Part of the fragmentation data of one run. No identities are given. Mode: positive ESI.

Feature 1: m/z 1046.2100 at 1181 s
860.6176/86
880.0915/88
895.7952/87
916.1731/75
939.1470/154
961.1978/194
987.7050/97
994.5278/86
995.2920/410
1010.4438/238
1011.2678/999
1028.1755/185
1029.2247/83
1037.4027/116

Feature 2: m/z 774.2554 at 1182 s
149.0450/95
168.9148/60
266.9998/104
281.0526/178
285.0113/218
299.0631/207
341.0193/291
355.0710/999
359.0315/183
371.0999/57

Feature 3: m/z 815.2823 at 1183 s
91.9575/123
123.0431/137
186.0300/123
489.9647/118
518.0219/133
585.3667/123
606.8399/144
652.9996/126
676.2181/117
689.6607/125
778.4889/121
796.5770/999
797.5800/707

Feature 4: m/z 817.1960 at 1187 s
221.1292/43
489.1581/28
563.1439/40
595.0649/28
609.1596/30
623.0662/161
697.1761/307
711.1619/999
726.0376/62
727.1863/866
784.3157/29
785.1947/391
799.3434/345
801.1786/144

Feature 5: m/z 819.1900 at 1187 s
491.3134/46
610.9637/45
625.0856/129
699.1433/266
711.2231/77
712.2100/109
713.1987/999
727.3956/75
728.5071/175
729.2558/808
787.2568/512
800.7327/93
801.3794/301
803.2862/107

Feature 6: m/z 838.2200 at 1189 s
700.9709/85
715.2795/96
731.1790/123
753.3754/68
761.7303/32
789.2841/128
791.7469/64
794.3663/28
803.4025/36
804.0269/30
805.1803/143
819.7579/151
820.7054/433
821.3748/999

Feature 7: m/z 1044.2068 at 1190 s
801.6783/27
837.3811/26
892.1444/57
905.5320/38
906.2375/98
938.1225/48
944.3492/27
959.9792/50
980.1351/83
983.1171/32
994.2028/503
1010.1958/999
1012.3022/71
1027.9283/312

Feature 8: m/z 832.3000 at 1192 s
281.0234/91
298.9846/30
341.1085/21
355.0458/103
371.1134/80
429.0625/237
445.0988/82
503.1122/523
519.2343/80
725.2504/27
739.2353/42
741.0840/999
744.1093/19
815.7225/21

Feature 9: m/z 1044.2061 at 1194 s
669.1397/16
817.1238/44
891.1478/91
905.1662/96
979.1818/167
993.1821/346
995.2405/35
1007.4516/20
1009.1947/999
1011.1990/47
1025.8861/20
1026.5576/52
1027.3218/130
1032.4933/15

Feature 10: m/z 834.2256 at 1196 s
355.0894/114
371.1891/113
431.1290/116
503.1284/197
504.1760/201
505.2071/337
727.2703/228
741.9755/208
743.1644/999
785.1917/141
799.2575/118
801.2374/183
816.6624/189
817.3582/866

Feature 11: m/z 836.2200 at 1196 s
504.2702/49
505.1117/118
506.2861/84
699.1771/50
713.2804/48
729.0658/138
744.1454/96
745.1091/371
787.2365/112
801.3441/124
802.6644/53
803.3327/110
817.6080/54
819.1877/999

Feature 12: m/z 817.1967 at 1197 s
595.0561/65
623.2090/110
697.1584/220
711.1378/999
727.2073/858
729.1830/143
757.1266/78
757.8321/69
773.4238/82
785.2190/421
798.7785/77
799.5392/738
800.5917/253
801.3182/85

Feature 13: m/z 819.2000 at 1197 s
625.1577/140
653.1305/109
698.0660/122
699.2096/251
712.4228/133
713.1373/513
728.9786/999
734.0094/108
758.6758/130
759.5417/148
761.1584/136
787.2131/601
801.3123/709
802.9560/195

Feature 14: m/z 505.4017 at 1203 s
95.0064/782
118.0434/937
118.8971/922
149.0470/999
430.8977/900

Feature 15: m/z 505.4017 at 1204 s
401.3079/168
417.1071/131
420.0753/166
420.9930/141
422.9687/115
443.2445/125
445.1604/348
446.0199/159
447.2557/506
461.0334/233
469.4358/177
487.4064/867
488.2874/453
497.1969/999

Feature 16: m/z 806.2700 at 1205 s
163.0611/34
207.0695/18
223.0647/32
225.0463/12
237.0803/999
238.0810/286
239.0770/277
311.0991/61
312.1003/24
313.0968/30

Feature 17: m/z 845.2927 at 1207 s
367.2281/413
450.5417/260
511.2415/282
695.6869/272
727.9665/394
757.1364/611
760.3696/735
763.4837/357
767.3544/332
784.7202/311
785.6978/807
826.6398/575
827.7354/606
836.3466/999

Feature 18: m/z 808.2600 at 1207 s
163.0616/35
165.0585/13
207.0701/24
208.0679/14
223.0654/17
224.0655/13
237.0804/999
238.0811/487
239.0769/697
240.0781/151
241.0723/52
311.0997/53
312.1005/34
313.0965/50

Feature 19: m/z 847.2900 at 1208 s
367.7853/252
451.0545/252
493.0327/236
521.7607/362
634.2591/271
682.4176/299
731.7186/397
743.0255/367
765.6397/298
771.6422/276
787.4380/999
789.4764/317
803.4681/330
829.9270/229

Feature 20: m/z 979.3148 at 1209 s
485.4863/671
535.1838/737
537.5762/543
721.7466/951
733.2089/560
757.0911/904
877.3438/568
880.8242/569
893.9320/644
918.7524/563
933.6448/999
951.4335/745
961.1777/493
972.7891/683

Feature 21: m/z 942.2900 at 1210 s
237.0796/999
239.0747/352
281.0544/424
283.0503/335
285.0115/450
287.0085/342
341.0174/528
342.0214/483
343.0152/276
355.0718/907
356.0706/806
357.0670/965
359.0305/374
361.0262/330

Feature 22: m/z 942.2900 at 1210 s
355.1547/71
356.1268/68
357.1096/122
373.2229/46
429.0938/91
430.1229/103
431.1393/250
432.1146/104
433.2188/76
447.1713/51
505.1738/43
892.0290/139
893.1913/999
907.2441/187

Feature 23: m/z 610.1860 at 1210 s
147.0664/37
149.0456/143
221.0854/307
239.0962/87
267.0003/111
281.0526/202
285.0111/212
299.0632/131
326.9673/28
344.9785/34
355.0715/999
400.9864/152
415.0388/112
418.9972/43

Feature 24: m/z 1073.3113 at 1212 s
343.1234/75
355.0374/221
356.1969/68
357.1304/56
429.2574/132
431.3132/56
503.1469/81
504.1295/121
577.9344/63
593.2316/55
800.9818/66
816.8940/64
1038.3959/125
1039.2570/999

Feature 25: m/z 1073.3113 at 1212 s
281.1678/63
341.0827/65
355.1252/111
356.1107/165
371.0560/110
429.4412/96
430.1804/179
503.2347/72
504.2706/52
577.1732/37
1022.4461/123
1036.3502/55
1037.1757/292
1038.3065/999

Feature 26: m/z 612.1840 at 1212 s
149.0454/199
221.0850/353
223.0816/155
239.0959/106
267.0000/105
281.0523/168
283.0495/124
285.0107/188
287.0076/156
355.0711/607
356.0719/385
357.0690/999
402.9837/213
417.0362/120

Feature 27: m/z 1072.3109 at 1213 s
265.0639/57
267.1174/98
281.0115/133
297.1673/37
355.1528/401
371.2758/70
429.1555/187
445.2581/189
503.1310/305
577.0920/37
1021.4194/108
1036.0359/153
1037.1932/999
1037.8610/58

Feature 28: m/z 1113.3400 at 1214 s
534.9416/139
666.9490/300
668.3114/370
887.4407/419
947.7652/999
970.5439/536
1012.3173/254
1020.1452/712
1028.1589/359
1046.7429/470
1050.4457/175
1069.5392/627
1095.7291/685

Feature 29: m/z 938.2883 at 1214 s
147.0672/51
149.0453/137
221.0845/64
223.0646/135
225.0444/138
237.0804/669
267.0000/163
281.0525/310
285.0108/377
299.0633/200
341.0190/520
355.0713/999
359.0304/329
429.0909/127

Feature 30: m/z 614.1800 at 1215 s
149.0454/179
221.0851/228
222.0858/124
223.0816/255
283.0491/195
287.0078/212
301.0605/122
355.0716/182
356.0720/268
357.0691/999
358.0693/450
359.0668/603
404.9826/133
419.0337/113

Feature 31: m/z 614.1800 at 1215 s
221.1588/34
223.0560/44
283.0186/49
285.0799/22
355.0789/207
356.0968/277
357.0774/999
358.0625/497
359.0607/663
373.0953/56
374.1461/27
375.0940/38
581.1047/118
597.1492/84

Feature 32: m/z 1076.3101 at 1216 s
281.1852/41
355.0801/94
356.0864/83
358.3471/37
371.3188/62
372.2836/82
429.7258/61
432.1951/102
447.3635/39
505.1503/176
596.2219/85
801.0947/74
1040.0337/71
1041.2440/999

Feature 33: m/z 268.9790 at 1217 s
114.8628/9
139.1114/9
244.1481/8
251.9682/37
252.9661/35
268.9805/999

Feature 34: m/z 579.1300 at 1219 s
221.1510/764
222.0793/257
223.1573/270
239.2289/210
281.1975/279
283.1350/216
355.1520/547
356.2879/635
357.1614/999
371.3863/141
415.1472/225
417.0413/434
491.1783/819
561.1412/142

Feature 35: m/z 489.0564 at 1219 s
149.0453/239
193.9576/37
205.2233/36
255.8150/40
281.0514/42
400.9862/999
418.9968/259

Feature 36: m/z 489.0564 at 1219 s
289.2140/13
394.3361/11
401.0500/999
401.9839/170
418.9390/63
419.9618/14
454.3725/14
470.2323/11
471.4574/34
480.9724/11
489.0547/174

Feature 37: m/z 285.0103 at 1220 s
137.1105/18
151.1089/16
152.8534/18
207.1700/17
213.1146/29
224.2399/134
225.0750/64
227.0537/128
239.2050/32
242.1778/24
249.2557/35
267.1848/204
268.9847/999
269.9805/24

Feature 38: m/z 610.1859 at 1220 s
147.0663/42
149.0456/149
221.0853/307
239.0961/91
267.0002/102
281.0526/208
285.0110/211
299.0631/139
326.9672/27
344.9782/38
355.0715/999
400.9862/157
415.0387/107
418.9968/45

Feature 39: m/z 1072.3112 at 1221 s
325.2329/69
357.0887/83
429.0816/290
431.1198/254
445.2299/104
519.2579/124
577.2812/81
578.3212/161
687.5355/141
817.4973/121
986.3927/64
1023.4315/285
1038.7806/393
1039.4092/999

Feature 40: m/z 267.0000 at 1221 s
250.9694/13
267.0002/999

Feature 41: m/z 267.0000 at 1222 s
109.1035/200
123.0937/545
161.1875/264
169.1768/924
207.2000/422
209.1346/209
210.1925/267
221.1693/477
223.2709/201
239.2087/229
249.2565/999
259.0200/265

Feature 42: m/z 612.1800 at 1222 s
149.0455/178
221.0854/348
223.0816/134
239.0962/104
281.0527/166
283.0492/125
285.0112/175
287.0080/127
299.0629/102
355.0714/614
356.0721/352
357.0691/999
402.9846/200
417.0360/133

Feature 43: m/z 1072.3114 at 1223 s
341.0511/148
355.1870/191
429.3873/380
442.5001/172
875.2009/401
922.8341/255
987.2049/899
1009.7180/480
1021.2904/164
1035.9836/294
1037.1411/999
1040.8623/402
1042.4716/253
1055.0562/164

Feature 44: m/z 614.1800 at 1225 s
149.0458/156
221.0852/259
222.0856/114
223.0820/260
283.0493/212
287.0085/226
301.0602/140
355.0711/178
356.0717/267
357.0692/999
358.0693/483
359.0674/604
404.9821/162
419.0348/113

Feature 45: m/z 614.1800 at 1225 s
221.0914/42
222.1150/26
223.2030/51
283.0441/55
355.1356/169
356.1168/239
357.0813/999
358.0896/433
359.0909/642
372.1660/20
373.1015/53
375.0815/48
581.1621/117
597.2536/107

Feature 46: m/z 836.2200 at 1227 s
356.8295/15
699.2194/15
729.1372/53
751.2794/25
776.2013/21
787.2213/35
800.6005/28
801.3967/106
803.1730/41
816.0671/17
817.0383/45
817.9055/45
819.1598/999
820.1763/20

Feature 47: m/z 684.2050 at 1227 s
147.0664/291
149.0455/941
221.0853/999
225.0441/306
239.0960/320
281.0526/229
285.0117/157
299.0630/172
341.0192/373
355.0712/296
359.0302/211
400.9864/671
418.9977/243
475.0058/419

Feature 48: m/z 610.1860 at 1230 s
147.0662/42
149.0455/141
221.0853/316
239.0960/93
267.0000/114
281.0523/196
285.0109/212
299.0629/128
326.9668/26
344.9779/36
355.0713/999
400.9862/152
415.0386/104
418.9972/46

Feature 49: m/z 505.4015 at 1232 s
283.1865/135
375.2279/117
391.2715/119
417.1294/143
421.0511/168
439.2691/106
445.2758/301
446.2668/122
447.2375/289
447.8973/111
461.0912/121
487.3165/464
488.2393/414
496.8845/999

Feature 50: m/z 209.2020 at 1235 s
121.1018/46
123.1010/42
139.1249/252
149.1072/439
151.1794/122
152.1402/471
153.1728/183
166.1935/70
167.1577/327
168.0051/62
181.1798/53
182.2209/717
191.1342/999
192.2379/306

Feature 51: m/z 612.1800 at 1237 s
149.0456/205
221.0853/344
223.0820/137
239.0961/99
281.0526/147
283.0491/135
285.0108/214
287.0081/160
299.0633/119
355.0714/608
356.0721/376
357.0692/999
402.9840/186
417.0357/122

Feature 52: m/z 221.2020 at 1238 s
125.0759/90
161.1440/206
163.1445/83
175.1169/233
177.1940/128
179.1798/311
193.1404/142
203.2314/999
204.1875/201

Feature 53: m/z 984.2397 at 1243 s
787.2596/27
788.2360/68
846.1218/51
860.2525/36
862.3167/44
877.2357/77
878.1706/322
878.8125/16
933.2474/26
934.2330/207
948.7117/32
950.1564/999
967.3456/27
968.2888/36

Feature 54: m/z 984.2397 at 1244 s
771.1929/52
787.1190/75
845.2292/57
859.2576/35
861.1919/39
875.6225/20
877.0461/509
899.3717/19
933.1786/205
948.2825/118
949.2083/999
965.6683/28
966.4589/37
967.2716/63

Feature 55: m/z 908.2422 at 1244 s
149.0455/75
207.0332/44
223.0646/180
225.0439/111
267.0000/158
281.0524/371
285.0109/295
297.0834/27
299.0629/228
341.0191/372
355.0713/999
359.0300/260
371.1020/48
429.0903/115

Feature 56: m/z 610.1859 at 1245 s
147.0663/55
149.0454/171
221.0852/352
239.0959/101
267.0000/145
281.0523/234
285.0108/289
299.0627/161
326.9668/36
344.9778/50
355.0711/999
400.9859/175
415.0385/96
418.9966/54

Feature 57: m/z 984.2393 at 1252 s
787.3168/374
845.2610/152
861.2003/121
875.3233/113
876.6725/190
877.3512/777
899.1184/313
923.8474/181
933.2376/364
948.3655/216
949.2274/999
965.8207/254
966.5414/123
967.2897/214

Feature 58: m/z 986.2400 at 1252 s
788.6516/334
789.4344/144
836.8484/141
878.2753/212
879.1400/875
901.1426/211
925.1118/210
925.9764/121
935.3806/138
950.3636/192
951.2473/999
968.0402/394
968.9673/274
969.8516/323

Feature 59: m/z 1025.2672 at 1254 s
839.6408/466
937.0798/999
938.0534/407
939.9973/637
942.9847/439
965.4887/418
967.4432/570
968.4850/427
981.3433/724
989.2576/495
993.9872/359
1007.2277/737
1007.9174/451
1008.9945/406

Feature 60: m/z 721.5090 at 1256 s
269.1731/601
359.2739/339
506.4313/474
535.0799/366
605.4637/893
633.5322/656
636.3262/675
661.4934/612
662.9251/997
663.5542/792
677.3206/631
685.3852/499
702.7079/576
703.6555/999

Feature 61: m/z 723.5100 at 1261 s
367.2785/41
593.3316/71
608.4380/61
634.9396/38
635.8558/46
638.1924/120
649.3429/88
662.6258/52
663.5339/540
664.5442/647
665.5677/84
679.2242/49
705.4722/999
706.5986/735

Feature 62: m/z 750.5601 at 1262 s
649.6785/60
663.4952/214
665.3051/128
666.1967/58
689.8309/48
690.8555/132
691.9271/80
692.8399/50
707.6165/79
714.4412/63
715.5412/97
732.6039/273
733.5597/117
750.5579/999

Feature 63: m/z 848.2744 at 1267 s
147.0659/29
149.0455/99
223.0647/108
225.0447/90
266.9997/151
281.0521/310
285.0110/291
299.0630/197
341.0191/383
355.0714/999
359.0299/296
371.1022/64
415.0372/37
429.0907/98

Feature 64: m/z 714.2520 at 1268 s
207.0839/57
221.0571/17
223.0477/30
237.0805/999
311.1143/156
355.0925/82
371.0984/157
385.1151/71
429.0809/21
445.1273/78
459.1568/61
533.1100/40
607.1684/28
682.2974/13

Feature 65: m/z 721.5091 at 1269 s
238.9413/304
591.3734/336
621.3596/316
633.2617/470
636.4957/440
661.3240/999
662.3109/270
663.4228/933
673.3366/237
677.2479/254
685.5450/296
702.5760/310
703.6217/879
704.4133/296

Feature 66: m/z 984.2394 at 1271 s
771.2242/46
787.0828/233
861.1329/77
875.8020/98
877.0937/999
899.5999/75
920.7349/51
921.3662/71
924.7122/52
926.3185/71
949.2675/101
965.6883/51
966.9257/340
968.0079/72

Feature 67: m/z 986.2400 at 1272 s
787.9302/64
789.1070/164
836.9147/48
847.1932/61
876.7860/108
877.9149/145
879.0930/999
880.0574/57
901.3440/53
950.1682/73
951.3134/145
967.7678/94
968.9543/307
969.7715/66

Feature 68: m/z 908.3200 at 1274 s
355.0656/267
356.0670/101
357.0553/176
371.0274/55
429.2079/44
431.1216/65
445.1719/46
447.1722/52
504.1973/51
505.1639/105
579.1766/85
815.6608/84
817.1278/999
875.3526/46

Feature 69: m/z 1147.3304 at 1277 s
281.0555/61
282.1938/105
355.1746/262
356.0512/68
357.2914/73
371.2510/52
429.0348/68
430.1427/197
431.2398/94
445.1979/101
652.0398/63
1097.3019/85
1112.1992/295
1113.3979/999

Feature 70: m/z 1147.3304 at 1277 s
266.0976/38
299.1365/42
341.1546/31
355.1901/184
356.0628/31
429.2687/299
430.2200/172
503.2725/114
742.2417/34
874.2474/28
890.0581/29
1110.9475/114
1111.8141/268
1112.4872/999

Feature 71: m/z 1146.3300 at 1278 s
281.0359/56
341.1098/65
355.1703/346
359.0436/37
371.2192/78
429.1754/339
445.1437/124
503.2316/121
577.2125/63
889.2527/46
1095.3940/86
1109.7679/122
1110.7781/250
1111.4336/999

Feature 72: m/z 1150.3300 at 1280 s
355.1512/81
357.1145/146
371.0981/86
429.1023/182
430.1447/215
431.0861/122
445.1645/64
503.9283/92
505.1818/88
506.2158/92
1099.3762/73
1113.1385/118
1114.1417/131
1115.2422/999

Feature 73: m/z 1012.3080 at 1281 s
149.0455/260
225.0438/215
237.0804/952
238.0813/244
267.0005/305
281.0527/457
282.0526/190
285.0106/507
299.0628/290
341.0194/600
342.0193/292
355.0714/999
356.0718/502
359.0304/453

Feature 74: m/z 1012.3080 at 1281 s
149.0455/221
221.0854/88
223.0644/120
225.0441/158
237.0804/714
267.0003/270
281.0524/425
285.0110/444
299.0627/302
341.0192/547
355.0714/999
359.0301/390
415.0392/90
429.0902/107

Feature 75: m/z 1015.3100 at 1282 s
355.0782/157
356.1738/110
357.1074/111
429.1681/215
430.1392/214
431.1013/228
503.1407/193
504.1467/196
505.1046/221
506.1247/140
964.7469/167
965.5526/525
966.3507/999
980.4235/214

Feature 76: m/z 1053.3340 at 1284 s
587.3873/220
641.5463/143
818.2549/121
830.9906/221
891.2402/430
903.7379/149
922.0927/205
965.0940/999
966.0554/154
968.2409/384
1017.8500/152
1034.9263/135
1035.7026/133
1039.6819/125

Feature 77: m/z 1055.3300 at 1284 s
355.2396/730
493.4500/218
601.2762/999
699.1675/251
755.7910/602
893.0558/135
966.8483/256
996.0256/321
1037.5743/770
1038.4529/240

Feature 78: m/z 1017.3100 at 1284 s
355.0740/92
357.0589/131
430.0897/131
431.0962/240
432.1007/182
433.0698/102
504.1296/130
505.1545/219
506.1240/202
507.1041/152
966.6008/236
967.4623/502
968.2720/999
982.3044/257

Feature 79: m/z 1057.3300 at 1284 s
255.1918/316
709.3505/392
774.6504/257
813.6899/374
886.7367/436
907.3251/490
927.3602/282
941.1747/533
969.0609/999
975.0807/402
981.6932/447
997.7676/539
999.4356/495
1039.4895/409

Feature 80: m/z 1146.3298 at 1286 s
281.1013/118
341.1128/73
355.1747/139
356.1473/113
429.2455/173
430.2107/170
445.2278/94
578.2687/143
739.3147/69
874.2195/212
1094.7931/251
1111.0208/253
1111.7899/360
1112.3987/999

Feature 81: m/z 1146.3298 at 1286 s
341.0032/125
355.0929/539
371.0280/91
429.0398/269
445.1741/126
503.0911/309
577.2079/87
592.4070/84
734.4395/108
1048.0724/83
1109.1088/80
1110.2612/473
1111.2144/999
1111.9156/83

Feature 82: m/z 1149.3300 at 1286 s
283.0464/150
355.0867/146
356.2198/162
429.1050/102
430.0184/161
431.1598/298
432.1378/154
504.1426/162
505.7371/113
578.4578/124
889.4828/73
1054.6425/130
1113.7521/326
1114.3588/999

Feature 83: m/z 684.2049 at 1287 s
147.0664/78
149.0457/268
221.0854/444
225.0441/263
239.0962/125
267.0002/86
281.0526/185
285.0112/178
299.0632/120
341.0194/999
355.0717/640
359.0303/702
400.9865/155
429.0907/393

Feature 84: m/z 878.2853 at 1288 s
237.0970/149
311.1607/23
355.1049/14
371.0885/14
459.1498/11
533.1505/18
607.1778/37
828.4016/104
829.3135/999

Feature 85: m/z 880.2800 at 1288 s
149.0455/10
163.0612/45
207.0697/23
223.0650/36
225.0459/10
237.0804/999
238.0811/258
239.0771/215
281.0523/14
311.0992/55
312.1002/23
313.0972/22

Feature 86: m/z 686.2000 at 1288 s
149.0457/568
221.0856/680
225.0443/418
285.0112/246
341.0195/938
342.0201/533
343.0175/999
355.0719/509
356.0726/299
357.0696/592
359.0305/647
360.0311/378
361.0280/745
431.0890/368

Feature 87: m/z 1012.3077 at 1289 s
149.0454/204
207.0327/67
221.0856/104
223.0646/124
225.0441/120
237.0804/733
267.0006/203
281.0525/433
285.0112/384
299.0630/314
341.0193/522
355.0714/999
359.0299/309
429.0896/115

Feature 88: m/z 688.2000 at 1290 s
149.0455/464
221.0851/417
223.0815/367
225.0444/298
341.0186/382
342.0194/462
343.0169/999
344.0172/477
345.0157/311
357.0689/533
358.0692/268
360.0305/329
361.0276/742
362.0274/320

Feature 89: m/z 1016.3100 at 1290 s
237.0806/959
267.0013/346
281.0514/524
285.0110/366
287.0092/397
341.0172/510
343.0158/673
355.0707/771
356.0731/649
357.0695/999
358.0667/365
359.0323/537
360.0327/336
361.0271/506

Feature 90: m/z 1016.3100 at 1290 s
357.0657/109
429.1239/105
430.0392/117
431.1521/201
432.1479/91
433.0865/72
503.1980/84
504.1198/91
505.1561/196
506.1641/122
507.1841/78
966.0293/145
967.1766/999
981.3839/196

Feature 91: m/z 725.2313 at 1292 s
197.1078/778
311.3369/498
427.0122/489
454.4814/372
455.4025/357
503.2024/467
602.6578/303
613.5415/426
637.4390/602
664.8666/407
666.9986/808
707.7425/846
708.6361/597
717.1927/999

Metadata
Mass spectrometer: LTQ Velos ETD
Run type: blank
Method: LC-MS/MS lipidomics, positive mode
Project: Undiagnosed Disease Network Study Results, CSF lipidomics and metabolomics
